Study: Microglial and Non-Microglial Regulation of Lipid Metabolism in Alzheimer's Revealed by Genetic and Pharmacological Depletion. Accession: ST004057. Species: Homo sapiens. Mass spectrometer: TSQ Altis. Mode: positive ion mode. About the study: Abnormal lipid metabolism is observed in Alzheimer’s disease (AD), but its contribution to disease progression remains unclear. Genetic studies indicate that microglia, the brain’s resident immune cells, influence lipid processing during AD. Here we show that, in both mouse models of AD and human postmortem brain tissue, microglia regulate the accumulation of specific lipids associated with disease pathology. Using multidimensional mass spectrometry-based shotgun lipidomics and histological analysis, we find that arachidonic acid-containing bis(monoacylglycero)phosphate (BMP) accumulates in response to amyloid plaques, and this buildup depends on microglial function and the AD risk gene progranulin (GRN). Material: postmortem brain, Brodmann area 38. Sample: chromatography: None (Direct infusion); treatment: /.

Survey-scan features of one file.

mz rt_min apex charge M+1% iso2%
270.1 0.55 4.9e5 - - -
579.1 0.55 2.8e5 - - -
558.2 0.55 2.3e5 - - -
442.2 0.55 1.8e5 - - -
416.3 0.55 1.6e5 - - -
406.2 0.55 1.4e5 - - -
339.1 0.56 2.4e6 - - -
255.1 0.56 1.9e6 - - -
478.2 0.56 1.6e6 1 22 -
215.0 0.56 1.6e6 - - -
338.2 0.56 1.4e6 - - -
542.3 0.56 1.4e6 1 44 -
388.2 0.56 1.2e6 - - -
590.4 0.56 1.0e6 - - -
589.4 0.56 9.9e5 - - -
544.3 0.56 9.8e5 - - -
480.3 0.56 7.9e5 - - -
389.2 0.56 7.2e5 - - -
300.1 0.56 6.8e5 - - -
387.3 0.56 6.3e5 - - -
495.4 0.56 5.7e5 - - -
254.2 0.56 5.5e5 - - -
494.3 0.56 4.2e5 - - -
482.2 0.56 4.1e5 - - -
483.3 0.56 4.1e5 - - -
477.3 0.56 4.1e5 - - -
485.1 0.56 3.4e5 - - -
500.3 0.56 3.2e5 - - -
509.2 0.56 3.0e5 - - -
488.2 0.56 2.7e5 - - -
486.3 0.56 2.6e5 - - -
484.3 0.56 2.4e5 - - -
498.3 0.56 2.2e5 - - -
485.7 0.56 2.1e5 - - -
555.8 0.56 2.1e5 - - -
597.1 0.56 1.9e5 - - -
491.3 0.56 1.8e5 - - -
505.7 0.56 1.4e5 - - -
490.8 0.56 1.1e5 - - -
233.0 0.57 2.9e6 - - -
